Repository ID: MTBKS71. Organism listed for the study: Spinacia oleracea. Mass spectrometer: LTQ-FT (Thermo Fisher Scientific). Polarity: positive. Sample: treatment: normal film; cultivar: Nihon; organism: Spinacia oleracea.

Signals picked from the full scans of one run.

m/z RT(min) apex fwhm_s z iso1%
597.925 20.13 2.4e4 12 - -
647.416 20.13 2.1e4 6 - -
739.012 20.13 2.0e4 10 - -
707.001 20.13 2.0e4 12 - -
778.699 20.13 1.5e4 12 - -
812.607 20.13 1.3e4 8 - -
706.180 20.13 1.3e4 14 - -
739.192 20.13 1.3e4 10 - -
988.470 20.13 1.2e4 13 2 89
610.213 20.13 1.1e4 48 - -
779.000 20.13 1.1e4 10 - -
738.828 20.13 1.1e4 12 - -
598.310 20.13 1.0e4 12 - -
902.676 20.13 7.8e3 14 3 120
863.110 20.17 2.6e4 16 3 177
970.874 20.17 2.0e4 12 - -
598.156 20.17 1.9e4 10 - -
1382.119 20.17 1.8e4 23 - -
778.800 20.17 1.5e4 12 - -
777.701 20.17 1.5e4 15 - -
818.913 20.17 1.0e4 14 - -
707.180 20.17 9.8e3 12 - -
337.689 20.17 9.4e3 10 - -
339.108 20.17 7.9e3 21 - -
971.122 20.20 2.2e4 12 2 63
970.999 20.20 1.9e4 15 - -
860.181 20.20 1.5e4 11 - -
860.056 20.20 9.5e3 15 - -
1109.710 20.20 9.1e3 19 - -
647.733 20.20 8.8e3 13 - -
777.501 20.23 2.9e4 17 - -
1097.302 20.23 1.4e4 7 - -
708.090 20.23 1.1e4 17 - -
707.908 20.23 8.7e3 21 - -
598.233 20.23 8.6e3 13 - -
641.221 20.26 2.0e4 10 - -
707.003 20.26 1.3e4 10 - -
1171.511 20.29 1.1e4 8 - -
327.692 20.29 8.0e3 47 - -
921.410 20.32 1.6e4 24 - -
502.597 20.32 1.4e4 11 - -
308.001 20.32 9.2e3 13 - -
266.233 20.32 8.2e3 46 - -
1127.315 20.36 2.9e4 8 1 67
549.980 20.36 1.2e4 11 - -
501.234 20.36 1.0e4 8 - -
1140.660 20.36 8.9e3 44 - -
906.133 20.39 2.7e4 7 - -
907.135 20.39 2.6e4 7 - -
519.245 20.39 2.2e4 8 - -
894.586 20.39 2.1e4 9 - -
536.271 20.39 2.0e4 8 - -
549.904 20.39 1.6e4 11 - -
714.972 20.39 1.5e4 11 - -
649.977 20.39 1.4e4 17 - -
957.370 20.39 1.3e4 13 - -
794.303 20.39 1.3e4 11 - -
541.282 20.39 9.7e3 30 - -
795.078 20.39 9.2e3 19 - -
1020.390 20.42 2.6e4 11 - -
691.088 20.42 2.6e4 6 - -
789.799 20.42 2.0e4 31 - -
714.874 20.42 2.0e4 21 1 66
713.972 20.42 1.9e4 17 - -
1123.683 20.42 1.8e4 44 1 73
549.672 20.42 1.7e4 15 - -
549.750 20.42 1.6e4 17 - -
766.395 20.42 1.4e4 7 - -
892.212 20.42 1.4e4 11 - -
549.593 20.42 1.3e4 17 - -
550.057 20.42 1.3e4 13 - -
425.293 20.42 1.3e4 9 - -
951.806 20.42 1.2e4 7 - -
539.604 20.42 1.0e4 9 - -
851.551 20.42 9.0e3 11 - -
894.459 20.42 8.8e3 26 - -
766.196 20.42 8.4e3 9 - -
538.287 20.45 2.2e4 7 - -
1019.673 20.45 2.2e4 7 1 64
793.189 20.45 1.8e4 15 - -
957.619 20.45 1.4e4 7 - -
1020.533 20.45 1.4e4 11 - -
651.066 20.45 1.3e4 11 - -
716.272 20.45 1.3e4 11 - -
851.441 20.45 1.0e4 9 - -
851.328 20.45 9.5e3 11 3 119
539.592 20.45 9.3e3 13 - -
595.226 20.45 9.2e3 15 - -
755.298 20.45 8.9e3 7 - -
215.840 20.45 7.8e3 9 - -
746.684 20.45 7.7e3 7 - -
595.388 20.45 7.6e3 15 - -
893.092 20.48 3.0e4 15 - -
1019.815 20.48 2.7e4 17 1 18
236.184 20.48 2.3e4 52 - -
795.413 20.48 2.0e4 17 - -
650.976 20.48 1.4e4 13 - -
714.252 20.48 9.8e3 13 - -
651.249 20.48 9.4e3 34 - -
269.800 20.48 9.3e3 9 - -
460.708 20.48 8.3e3 34 - -
551.353 20.51 1.6e4 13 2 49
595.812 20.51 1.4e4 17 - -
715.972 20.51 1.3e4 15 - -
502.583 20.51 1.3e4 5 - -
1139.656 20.51 1.2e4 40 - -
795.187 20.51 1.1e4 7 3 126
894.713 20.51 9.9e3 23 - -
154.174 20.51 7.9e3 9 - -
649.248 20.54 2.8e4 11 - -
874.374 20.54 2.1e4 6 - -
1020.376 20.54 1.4e4 17 - -
795.636 20.54 1.4e4 13 - -
649.157 20.54 1.4e4 11 - -
874.873 20.54 1.0e4 7 - -
1141.328 20.57 2.4e4 10 1 54
350.117 20.57 2.4e4 92 - -
697.294 20.57 1.7e4 8 - -
425.278 20.57 1.4e4 55 - -
368.576 20.57 1.0e4 37 - -
696.309 20.60 2.8e4 8 - -
552.854 20.60 1.5e4 17 - -
1105.686 20.60 1.4e4 47 - -
339.093 20.60 1.0e4 8 - -
460.713 20.60 1.0e4 13 - -
595.730 20.64 9.0e3 12 - -
612.210 20.64 9.0e3 77 - -
610.269 20.64 8.1e3 10 - -
552.833 20.67 1.8e4 11 - -
469.355 20.67 1.3e4 77 - -
789.762 20.70 2.8e4 10 - -
552.841 20.70 2.7e4 12 - -
594.250 20.70 2.5e4 8 - -
589.193 20.70 2.4e4 8 - -
267.745 20.70 2.2e4 11 - -
1212.033 20.70 1.8e4 11 2 77
1105.650 20.70 1.8e4 24 - -
267.741 20.70 1.6e4 10 - -
803.317 20.70 1.0e4 11 - -
376.033 20.70 8.3e3 13 - -
825.199 20.70 8.2e3 13 - -
820.252 20.73 1.5e4 8 1 45
841.185 20.73 1.4e4 8 - -
394.915 20.73 1.4e4 49 - -
825.210 20.73 1.3e4 8 - -
308.001 20.73 1.2e4 15 - -
309.998 20.73 1.0e4 17 - -
539.606 20.73 7.9e3 21 - -
691.084 20.77 2.8e4 15 - -
789.807 20.77 2.5e4 19 - -
552.869 20.77 2.2e4 21 - -
1105.711 20.77 1.8e4 17 - -
921.435 20.77 1.7e4 19 - -
394.911 20.77 1.5e4 13 - -
249.206 20.77 9.4e3 9 - -
614.298 20.80 2.8e4 15 - -
657.124 20.80 1.8e4 9 - -
502.611 20.80 1.7e4 9 - -
460.727 20.80 1.7e4 11 - -
425.287 20.80 1.7e4 11 - -
857.274 20.80 8.6e3 7 - -
345.546 20.80 7.9e3 25 - -
1265.446 20.83 2.1e4 7 - -
1139.001 20.83 1.8e4 6 - -
394.909 20.83 1.5e4 17 - -
614.287 20.86 2.2e4 14 - -
394.903 20.86 1.4e4 15 - -
614.315 20.89 2.2e4 18 - -
642.241 20.89 2.0e4 8 - -
541.282 20.89 1.4e4 35 - -
982.699 20.92 9.6e3 18 - -
983.366 20.92 9.3e3 12 - -
1105.401 20.96 1.1e4 10 - -
1047.669 20.99 2.1e4 16 - -
504.640 20.99 1.6e4 6 - -
1047.130 20.99 1.5e4 10 3 244
924.591 20.99 1.5e4 8 - -
924.470 20.99 1.4e4 18 - -
982.123 20.99 1.4e4 10 - -
1382.150 20.99 1.4e4 26 - -
921.456 20.99 1.1e4 24 - -
1047.269 21.03 2.5e4 8 3 115
982.188 21.03 2.5e4 12 - -
569.824 21.03 2.4e4 8 - -
1122.215 21.03 2.2e4 10 - -
981.999 21.03 2.2e4 10 - -
1047.201 21.03 2.1e4 8 3 163
1122.360 21.03 2.1e4 10 - -
1121.930 21.03 2.0e4 10 - -
873.057 21.03 1.9e4 12 - -
982.252 21.03 1.8e4 8 - -
1208.461 21.03 1.8e4 10 - -
981.877 21.03 1.7e4 16 1 54
924.417 21.03 1.5e4 10 - -
979.275 21.03 1.4e4 8 - -
981.814 21.03 1.4e4 10 - -
591.172 21.03 1.2e4 14 - -
1047.734 21.03 1.1e4 14 - -
872.891 21.03 8.0e3 10 - -
1208.617 21.03 7.8e3 14 - -
614.275 21.03 7.6e3 12 - -
1048.801 21.03 7.6e3 16 - -
425.093 21.06 2.6e4 10 - -
1122.074 21.06 2.5e4 8 - -
924.356 21.06 1.6e4 16 - -
552.884 21.06 1.6e4 21 - -
425.296 21.06 1.2e4 43 - -
1208.385 21.06 1.1e4 16 - -
833.237 21.06 1.0e4 12 - -
502.623 21.06 9.8e3 24 - -
1122.504 21.06 9.0e3 8 - -
873.279 21.06 8.8e3 8 - -
368.591 21.06 7.9e3 24 - -
445.135 21.09 2.0e4 10 - -
394.919 21.09 1.3e4 31 - -
786.283 21.12 2.3e4 10 1 38
681.357 21.12 9.1e3 31 - -
423.214 21.16 2.3e4 6 - -
614.306 21.16 2.0e4 25 - -
743.208 21.16 1.9e4 17 - -
1123.682 21.16 1.8e4 51 - -
552.879 21.16 1.8e4 37 - -
817.127 21.16 9.5e3 13 - -
924.238 21.16 9.4e3 16 - -
266.233 21.16 8.0e3 41 - -
691.096 21.19 2.0e4 18 - -
817.428 21.19 1.8e4 10 - -
743.481 21.19 1.2e4 11 - -
817.325 21.19 1.2e4 19 - -
681.274 21.19 1.1e4 8 - -
425.299 21.19 1.0e4 10 - -
817.527 21.22 1.5e4 11 - -
519.245 21.22 1.4e4 11 - -
681.189 21.25 1.1e4 11 3 66
884.650 21.25 1.1e4 8 - -
460.730 21.25 1.1e4 41 - -
743.024 21.25 1.0e4 17 - -
656.220 21.25 8.3e3 21 - -
995.269 21.28 2.2e4 8 - -
614.277 21.28 1.8e4 10 - -
691.059 21.28 1.6e4 14 - -
743.116 21.28 1.6e4 11 - -
789.776 21.28 1.3e4 29 - -
743.298 21.28 1.3e4 20 - -
905.337 21.28 1.2e4 12 1 40
536.271 21.28 8.5e3 9 - -
368.569 21.28 7.7e3 8 - -
958.444 21.31 1.8e4 14 2 78
593.245 21.31 1.5e4 12 1 31
396.209 21.31 1.3e4 10 - -
309.998 21.31 1.0e4 27 - -
639.298 21.31 8.5e3 12 - -
266.233 21.31 8.0e3 10 - -
708.272 21.35 1.8e4 8 - -
789.835 21.35 1.6e4 14 - -
552.890 21.35 1.4e4 8 - -
610.273 21.35 1.2e4 12 - -
1105.743 21.35 1.1e4 10 - -
460.741 21.35 1.0e4 20 - -
395.192 21.35 8.9e3 8 - -
743.168 21.41 2.0e4 8 - -
789.823 21.41 1.5e4 14 - -
493.192 21.45 2.1e4 8 - -
471.150 21.45 1.3e4 8 - -
1009.285 21.48 1.8e4 10 - -
789.798 21.48 1.6e4 25 - -
1105.696 21.48 1.2e4 30 - -
460.721 21.48 9.4e3 14 - -
236.184 21.55 2.2e4 33 - -
656.220 21.55 9.8e3 10 - -
312.125 21.55 9.5e3 16 - -
591.172 21.55 9.1e3 10 - -
540.948 21.58 2.8e4 67 - -
666.262 21.58 2.6e4 10 - -
631.225 21.58 2.0e4 8 - -
460.732 21.58 1.1e4 16 - -
318.125 21.58 9.5e3 8 - -
249.206 21.58 7.8e3 28 - -
501.161 21.61 1.5e4 8 - -
1139.657 21.61 1.1e4 18 - -
1303.324 21.61 9.2e3 14 - -
368.578 21.61 8.2e3 30 - -
765.226 21.64 2.2e4 8 1 41
699.178 21.64 2.1e4 8 - -
614.274 21.64 1.3e4 16 - -
308.001 21.64 1.3e4 20 - -
552.850 21.64 1.1e4 12 - -
655.200 21.64 1.0e4 12 - -
218.103 21.64 9.5e3 8 - -
460.711 21.64 8.2e3 20 - -
599.199 21.68 2.9e4 8 - -
381.036 21.68 1.3e4 59 - -
311.758 21.71 1.4e4 8 - -
1382.113 21.71 1.4e4 30 - -
467.632 21.71 1.1e4 8 - -
855.332 21.75 1.2e4 12 - -
1009.286 21.75 1.1e4 6 - -
502.592 21.75 8.1e3 18 - -
691.067 21.78 2.1e4 12 - -
552.858 21.78 1.7e4 12 - -
425.276 21.78 1.3e4 12 - -
1140.660 21.78 1.2e4 14 - -
469.354 21.78 1.1e4 45 - -
507.172 21.82 1.6e4 8 - -
460.726 21.82 1.3e4 16 - -
1133.459 21.82 1.3e4 8 - -
309.998 21.82 1.2e4 26 - -
368.581 21.82 1.1e4 26 - -
994.441 21.85 2.2e4 6 - -
502.607 21.88 1.5e4 22 - -
789.805 21.92 2.5e4 13 - -
921.435 21.92 1.8e4 30 - -
614.303 21.95 2.7e4 17 - -
691.089 21.95 2.7e4 17 - -
236.184 21.95 2.4e4 33 - -
833.217 21.95 2.1e4 8 - -
482.640 21.95 1.8e4 8 - -
394.911 21.95 1.5e4 17 - -
502.615 21.95 1.5e4 19 - -
368.583 21.95 9.8e3 27 - -
789.833 21.98 2.7e4 39 - -
552.889 21.98 2.7e4 31 - -
394.925 21.98 1.9e4 21 - -
921.461 21.98 1.8e4 9 - -
425.304 21.98 1.7e4 11 - -
872.284 21.98 1.3e4 7 - -
345.557 21.98 8.9e3 11 - -
691.099 22.01 3.0e4 11 - -
223.731 22.01 2.6e4 9 - -
789.824 22.01 2.2e4 15 - -
502.626 22.01 2.0e4 7 - -
347.077 22.01 2.0e4 7 - -
1279.461 22.01 1.9e4 7 1 69
1105.741 22.01 1.9e4 7 - -
394.918 22.01 1.8e4 13 - -
425.297 22.01 1.8e4 9 - -
460.737 22.01 1.8e4 9 - -
368.592 22.01 1.3e4 11 - -
1146.009 22.01 1.2e4 7 - -
266.233 22.01 9.6e3 29 - -
325.229 22.01 7.6e3 13 - -
1029.268 22.04 2.8e4 7 - -
1029.099 22.04 2.5e4 6 2 78
431.192 22.04 1.3e4 8 - -
709.140 22.04 1.3e4 9 - -
308.001 22.04 1.2e4 31 - -
693.166 22.04 1.0e4 9 - -
460.712 22.04 9.6e3 15 - -
1135.536 22.07 1.2e4 8 - -
269.139 22.07 9.3e3 8 - -
249.207 22.07 8.1e3 31 - -
943.322 22.10 2.6e4 8 - -
936.666 22.10 2.5e4 8 - -
1135.036 22.10 2.0e4 8 - -
1257.512 22.10 1.9e4 8 - -
425.093 22.10 1.9e4 8 - -
502.633 22.10 1.4e4 45 - -
921.446 22.13 1.2e4 20 - -
503.192 22.17 2.1e4 8 - -
552.900 22.17 1.7e4 23 - -
789.847 22.17 1.6e4 12 - -
1105.757 22.17 1.5e4 22 - -
921.472 22.17 1.3e4 22 - -
368.602 22.17 9.5e3 10 - -
382.030 22.17 8.4e3 100 - -
350.117 22.20 2.6e4 19 - -
502.616 22.23 1.0e4 20 - -
1140.659 22.23 8.9e3 49 - -
474.629 22.27 2.5e4 8 - -
639.204 22.27 1.2e4 6 - -
1287.327 22.27 9.5e3 12 1 59
1215.402 22.30 3.0e4 8 1 49
460.741 22.30 1.5e4 37 - -
698.289 22.33 2.7e4 8 - -
1071.395 22.37 2.1e4 8 1 46
631.225 22.37 2.1e4 6 - -
427.285 22.37 1.6e4 8 - -
672.251 22.37 1.4e4 10 - -
1120.733 22.37 1.4e4 56 - -
394.921 22.37 1.4e4 24 - -
502.626 22.37 1.4e4 22 - -
425.300 22.37 1.3e4 22 - -
1051.075 22.37 9.9e3 8 - -
519.245 22.40 1.8e4 8 - -
614.334 22.40 1.8e4 14 - -
408.209 22.40 1.7e4 6 - -
502.640 22.40 1.0e4 24 - -
425.312 22.40 9.2e3 24 - -
789.847 22.43 1.6e4 8 - -
1139.657 22.43 1.3e4 38 - -
812.416 22.43 9.9e3 16 - -
460.750 22.43 8.7e3 36 - -
817.220 22.47 1.3e4 8 - -
425.217 22.47 1.1e4 8 - -
919.252 22.50 2.8e4 10 1 48
966.291 22.50 1.7e4 12 - -
614.312 22.50 1.5e4 16 - -
649.235 22.50 1.4e4 10 - -
308.001 22.50 1.1e4 54 - -
350.117 22.53 2.6e4 78 - -
